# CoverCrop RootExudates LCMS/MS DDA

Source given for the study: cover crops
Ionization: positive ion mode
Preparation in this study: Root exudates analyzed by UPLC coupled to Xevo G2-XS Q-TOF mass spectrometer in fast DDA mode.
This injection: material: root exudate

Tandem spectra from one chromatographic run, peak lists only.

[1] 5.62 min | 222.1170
93.057 80;
94.062 31;
94.068 68;
106.066 100;
106.075 46;
107.070 35;
120.081 28;
121.110 27;
133.103 25;
137.033 26;
176.141 49;
204.144 30;
207.099 28;
207.106 61

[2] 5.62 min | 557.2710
100.113 62;
112.113 57;
170.126 56;
207.076 62;
224.131 47;
265.109 100;
370.292 49;
408.290 77;
409.103 54;
456.162 53;
460.276 59;
492.366 52;
494.387 62;
539.247 50

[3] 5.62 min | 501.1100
121.023 10;
149.032 13;
157.057 10;
207.063 16;
219.025 100;
265.107 50;
269.041 66;
323.051 10;
327.081 23;
363.152 9;
425.078 66;
425.098 23;
443.105 30;
483.311 8

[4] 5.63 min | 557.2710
147.066 44;
208.073 62;
265.104 35;
296.138 39;
358.232 39;
394.310 36;
406.230 100;
407.814 44;
437.105 44;
439.164 35;
442.367 39;
475.126 38;
541.239 54;
551.385 74

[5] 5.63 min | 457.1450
114.092 3;
149.024 33;
150.029 6;
189.050 5;
189.058 9;
189.065 6;
207.068 100;
247.098 4;
265.107 93;
265.128 3;
266.110 7;
277.073 4;
381.117 4;
439.168 3

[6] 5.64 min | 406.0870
114.092 100;
150.026 29;
171.011 32;
172.165 20;
197.175 30;
207.065 26;
208.072 89;
229.047 34;
230.053 35;
244.097 18;
268.214 25;
296.269 22;
308.287 18;
325.124 22

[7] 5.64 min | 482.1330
149.023 16;
207.068 19;
208.072 21;
208.081 27;
209.082 15;
212.184 15;
238.147 11;
265.108 43;
265.229 11;
266.111 100;
267.112 36;
268.118 77;
294.067 20;
300.266 23

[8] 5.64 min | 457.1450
111.046 3;
114.089 4;
149.023 40;
157.050 2;
189.055 18;
207.065 91;
208.070 8;
208.078 3;
265.108 100;
266.109 8;
266.120 5;
277.067 4;
376.155 3;
417.156 3

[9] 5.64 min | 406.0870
114.093 20;
124.081 19;
148.123 21;
149.023 75;
149.031 30;
171.013 16;
193.161 18;
207.068 21;
208.073 100;
213.204 17;
229.041 24;
230.050 57;
266.100 23;
324.158 18

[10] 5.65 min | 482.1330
114.095 32;
174.044 14;
207.066 33;
259.036 19;
265.099 12;
265.110 42;
266.115 100;
267.113 37;
268.113 26;
280.234 12;
285.236 12;
297.200 14;
339.751 12;
383.214 14

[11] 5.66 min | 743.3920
138.131 1;
242.125 1;
246.108 1;
255.094 1;
296.239 1;
438.188 1;
463.231 2;
492.175 2;
560.306 1;
574.161 1;
576.195 1;
628.305 2;
723.340 1;
743.402 100

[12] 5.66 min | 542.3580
114.089 43;
207.062 22;
210.149 72;
266.213 45;
283.239 25;
284.223 57;
301.246 26;
341.244 26;
393.275 64;
397.303 100;
398.308 24;
398.329 24;
411.286 72;
524.371 25

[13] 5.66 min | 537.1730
133.090 20;
149.023 25;
179.041 10;
207.068 51;
265.107 100;
266.121 19;
273.094 19;
313.128 9;
421.106 8;
474.826 10;
479.153 21;
479.171 12;
480.150 16;
503.282 16

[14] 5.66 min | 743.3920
114.067 1;
144.120 2;
177.083 1;
201.129 2;
364.146 1;
393.193 2;
482.652 1;
564.397 2;
622.812 2;
641.189 4;
644.359 1;
665.799 1;
708.179 1;
743.402 100

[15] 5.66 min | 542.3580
114.094 71;
207.064 56;
210.152 100;
228.162 48;
266.212 37;
267.221 29;
284.218 41;
284.234 43;
301.247 44;
341.250 60;
393.276 96;
397.306 96;
411.283 50;
411.299 38

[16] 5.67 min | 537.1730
149.022 15;
150.043 8;
207.059 5;
207.069 10;
208.083 5;
265.108 100;
266.112 12;
273.094 19;
287.086 6;
313.124 6;
331.145 9;
419.076 5;
443.178 5;
479.160 21

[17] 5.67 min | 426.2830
113.114 4;
114.090 7;
114.096 5;
137.029 4;
146.063 5;
210.061 9;
240.197 100;
241.203 11;
254.218 19;
272.177 4;
285.717 7;
323.231 4;
326.250 6;
363.215 4

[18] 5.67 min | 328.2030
93.075 14;
100.112 12;
114.093 100;
137.097 15;
164.060 25;
173.086 13;
181.866 13;
195.068 19;
204.982 14;
229.100 24;
245.132 14;
246.134 55;
247.158 13;
268.167 18

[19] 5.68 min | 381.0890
93.032 9;
99.010 11;
99.049 12;
149.021 100;
149.027 48;
150.130 7;
157.054 19;
189.060 13;
207.069 56;
208.068 14;
236.049 9;
236.067 8;
237.120 9;
363.181 13

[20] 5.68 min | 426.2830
55.062 3;
114.089 5;
140.103 7;
149.029 5;
158.118 6;
158.127 3;
159.128 3;
185.112 3;
220.195 3;
240.197 100;
241.201 11;
255.219 3;
345.182 3;
369.225 3

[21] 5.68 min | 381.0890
72.083 8;
96.083 7;
112.111 13;
121.028 10;
129.055 7;
149.025 100;
157.053 15;
170.118 7;
189.056 11;
192.141 7;
207.066 30;
207.080 10;
236.063 29;
299.124 7

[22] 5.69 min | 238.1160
77.039 28;
99.033 36;
109.069 35;
149.023 46;
150.023 36;
150.032 45;
194.098 34;
195.101 51;
195.110 45;
208.115 87;
209.114 43;
222.126 52;
222.135 33;
223.139 100

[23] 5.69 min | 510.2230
137.058 8;
137.070 11;
149.021 11;
184.136 9;
207.066 30;
207.079 8;
265.110 18;
277.182 100;
278.184 12;
278.990 12;
279.006 16;
291.964 10;
301.115 13;
351.223 37

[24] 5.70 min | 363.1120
99.008 11;
121.029 5;
131.062 5;
149.024 100;
150.029 5;
155.110 5;
183.122 4;
189.055 14;
203.157 4;
204.189 5;
207.066 13;
210.047 5;
239.150 6;
283.255 4

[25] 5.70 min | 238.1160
79.057 44;
99.030 40;
99.036 39;
105.070 52;
110.060 40;
149.022 100;
149.033 37;
157.094 48;
178.079 37;
195.106 41;
195.116 51;
196.113 44;
209.122 52;
222.121 49

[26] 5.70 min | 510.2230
114.093 22;
207.068 28;
207.078 23;
208.075 27;
229.044 29;
232.070 50;
265.117 30;
274.970 31;
277.170 32;
277.180 100;
277.193 26;
351.216 79;
352.218 27;
431.177 21

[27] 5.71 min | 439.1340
99.009 3;
111.046 2;
121.032 2;
129.055 3;
149.023 100;
150.028 4;
157.050 9;
189.055 28;
190.057 2;
207.066 78;
208.068 5;
247.097 12;
265.107 7;
277.069 5

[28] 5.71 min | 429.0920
118.091 2;
121.030 2;
149.024 53;
193.050 100;
194.051 9;
194.061 3;
207.060 2;
207.069 2;
237.077 45;
238.074 5;
266.189 2;
275.173 2;
347.150 2;
412.216 2

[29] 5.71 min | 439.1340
99.011 2;
121.029 2;
149.024 100;
150.028 5;
157.051 13;
189.056 32;
190.058 2;
207.065 73;
208.068 6;
247.098 13;
265.104 4;
265.116 3;
277.068 3;
277.083 3

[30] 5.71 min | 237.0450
93.036 2;
111.045 3;
121.029 3;
121.036 8;
149.024 100;
150.029 8;
150.037 2;
193.051 11;
195.110 3;
196.117 2;
208.117 3;
209.125 2;
222.130 3;
223.137 2

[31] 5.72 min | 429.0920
149.021 47;
149.030 14;
150.032 4;
193.050 100;
194.051 5;
207.067 12;
237.061 6;
237.076 31;
237.088 20;
238.086 4;
246.168 7;
265.112 4;
347.113 6;
355.084 5

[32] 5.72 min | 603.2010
88.040 3;
102.055 3;
149.023 51;
204.066 6;
207.065 23;
232.066 7;
265.108 100;
266.111 10;
278.107 7;
293.112 2;
321.109 2;
379.152 7;
397.162 4;
502.180 2

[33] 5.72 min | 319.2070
124.114 41;
136.115 37;
155.093 25;
182.069 20;
204.176 54;
210.154 52;
212.071 24;
214.086 23;
219.144 24;
219.155 29;
237.159 100;
237.174 31;
258.220 23;
273.245 18

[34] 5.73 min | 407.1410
72.051 31;
100.111 54;
114.093 77;
149.024 58;
165.028 29;
202.129 45;
213.200 30;
229.069 100;
260.113 29;
265.111 31;
279.177 30;
287.112 46;
296.215 32;
326.270 30

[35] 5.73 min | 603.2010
102.057 5;
149.024 52;
150.030 2;
204.070 4;
207.066 27;
208.067 3;
232.059 5;
265.108 100;
266.112 6;
278.104 6;
296.117 3;
321.107 5;
379.152 8;
397.161 5

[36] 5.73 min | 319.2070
124.113 14;
190.169 14;
191.162 17;
204.175 73;
212.067 21;
212.077 13;
219.151 24;
220.136 17;
237.159 100;
238.162 25;
247.093 14;
258.225 48;
273.247 38;
274.261 16

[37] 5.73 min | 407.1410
83.090 12;
117.067 11;
133.092 14;
149.027 27;
156.106 11;
157.051 11;
210.163 14;
210.190 11;
213.208 11;
229.071 100;
250.112 12;
268.219 12;
291.162 16;
347.193 15

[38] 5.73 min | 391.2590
84.082 100;
114.089 49;
157.085 41;
207.071 43;
209.166 52;
210.162 53;
210.966 55;
235.129 62;
275.087 54;
289.079 42;
291.207 72;
294.151 43;
321.157 59;
391.263 52

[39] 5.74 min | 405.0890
112.120 1;
114.092 1;
149.022 5;
149.032 3;
189.054 6;
207.066 50;
208.065 1;
208.072 3;
208.082 1;
265.108 100;
266.112 11;
305.108 2

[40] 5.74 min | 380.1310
149.020 31;
149.027 26;
153.042 11;
157.051 13;
159.122 16;
182.157 6;
207.069 28;
237.198 7;
238.114 7;
254.088 25;
254.101 11;
302.147 7;
336.172 100;
337.181 22

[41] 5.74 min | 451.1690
114.091 70;
149.027 62;
184.063 43;
196.172 43;
207.067 56;
261.153 44;
265.112 100;
273.093 53;
279.123 45;
279.218 52;
406.191 43;
428.221 57;
433.207 67;
434.141 45

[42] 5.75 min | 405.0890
149.024 8;
159.066 1;
189.055 6;
207.066 54;
208.066 2;
208.082 1;
265.108 100;
266.108 5;
266.118 6;
305.102 4

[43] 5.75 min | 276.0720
91.056 13;
105.033 13;
154.071 16;
170.065 13;
203.088 31;
230.097 22;
232.103 32;
232.115 100;
233.112 14;
248.108 65;
249.114 25;
258.088 15;
258.097 16;
259.028 9

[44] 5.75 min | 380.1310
112.111 11;
123.048 9;
149.023 45;
149.032 11;
204.110 13;
207.070 58;
235.011 10;
247.088 10;
254.098 22;
299.179 22;
336.175 100;
337.176 22;
346.173 9;
362.222 12

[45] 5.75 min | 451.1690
149.030 48;
207.069 62;
207.080 31;
231.127 50;
273.094 100;
273.107 36;
284.219 46;
292.114 30;
334.158 32;
345.079 46;
393.144 50;
433.189 38;
433.339 33;
451.163 40

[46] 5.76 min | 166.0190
65.034 15;
65.039 22;
65.047 9;
77.038 12;
77.044 10;
84.956 26;
84.961 100;
91.061 11;
93.035 10;
121.030 78;
139.049 12;
140.050 12;
149.025 42;
152.064 9

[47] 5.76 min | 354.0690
111.047 12;
119.088 6;
121.039 6;
130.031 37;
146.064 8;
149.026 100;
188.074 8;
189.066 8;
191.089 10;
206.079 9;
206.093 9;
273.123 6;
273.155 10;
312.148 6

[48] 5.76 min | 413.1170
112.120 3;
114.092 5;
121.030 4;
149.023 100;
150.024 5;
157.134 2;
166.127 4;
167.041 2;
171.145 4;
207.064 63;
207.076 16;
208.069 5;
245.210 4;
386.185 2

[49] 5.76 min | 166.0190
65.039 23;
75.029 12;
77.036 17;
77.040 40;
79.056 28;
84.960 100;
84.968 34;
95.054 17;
102.033 12;
105.037 12;
108.045 14;
121.024 31;
121.030 83;
149.025 23

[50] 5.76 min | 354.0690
77.043 11;
81.070 17;
83.085 11;
105.040 22;
121.102 12;
130.026 48;
147.118 11;
148.043 15;
148.084 15;
149.023 100;
164.883 14;
191.085 33;
207.068 16;
273.164 64

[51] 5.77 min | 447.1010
147.110 11;
149.019 12;
149.025 29;
149.035 17;
157.049 11;
193.054 13;
207.069 17;
215.092 39;
223.062 14;
233.033 18;
233.046 65;
237.072 28;
247.056 38;
251.092 100

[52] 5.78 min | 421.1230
114.089 16;
133.094 10;
149.024 89;
149.035 15;
157.051 8;
189.057 58;
207.067 100;
208.071 15;
247.098 15;
265.108 10;
277.070 44;
277.084 19;
335.113 17;
340.153 11

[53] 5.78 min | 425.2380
94.064 26;
114.095 31;
138.093 29;
150.095 26;
159.117 33;
162.095 34;
177.126 35;
193.046 65;
215.035 100;
218.155 63;
240.196 28;
269.040 26;
289.208 45;
407.253 31

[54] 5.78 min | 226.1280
103.058 7;
108.086 9;
157.060 7;
166.080 8;
166.093 7;
182.094 10;
185.118 9;
196.106 13;
197.118 6;
198.126 7;
210.129 100;
211.122 8;
211.132 43;
212.140 8

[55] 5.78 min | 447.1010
114.093 24;
149.024 49;
193.051 43;
201.079 20;
215.090 18;
233.036 20;
233.048 51;
237.068 24;
237.080 24;
247.056 49;
247.065 19;
251.082 35;
251.098 100;
273.070 23

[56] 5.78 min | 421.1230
100.119 10;
129.055 13;
149.023 100;
149.033 21;
189.055 39;
194.108 11;
207.065 100;
207.074 20;
229.046 10;
234.103 10;
247.098 20;
277.066 26;
277.078 35;
335.115 21

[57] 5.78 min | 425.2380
114.098 25;
171.047 18;
177.129 18;
193.050 100;
215.028 30;
215.038 48;
218.155 53;
219.163 32;
236.164 16;
289.206 17;
306.218 17;
319.211 22;
354.255 17;
425.237 27

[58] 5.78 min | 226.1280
77.042 14;
98.964 15;
99.965 13;
159.049 13;
170.096 21;
171.117 16;
180.078 13;
182.098 56;
196.105 23;
196.116 32;
197.115 16;
210.128 100;
210.137 47;
211.134 78

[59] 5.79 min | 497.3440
114.093 100;
149.025 39;
207.069 69;
210.157 35;
215.134 39;
228.171 34;
229.048 29;
265.108 25;
268.215 57;
268.717 43;
274.716 29;
324.765 33;
352.793 25;
375.044 50

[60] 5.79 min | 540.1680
114.092 100;
149.030 16;
196.170 44;
207.065 22;
210.144 25;
210.154 34;
228.160 38;
246.175 17;
276.730 20;
322.255 20;
323.240 20;
333.771 17;
341.248 25;
454.329 18
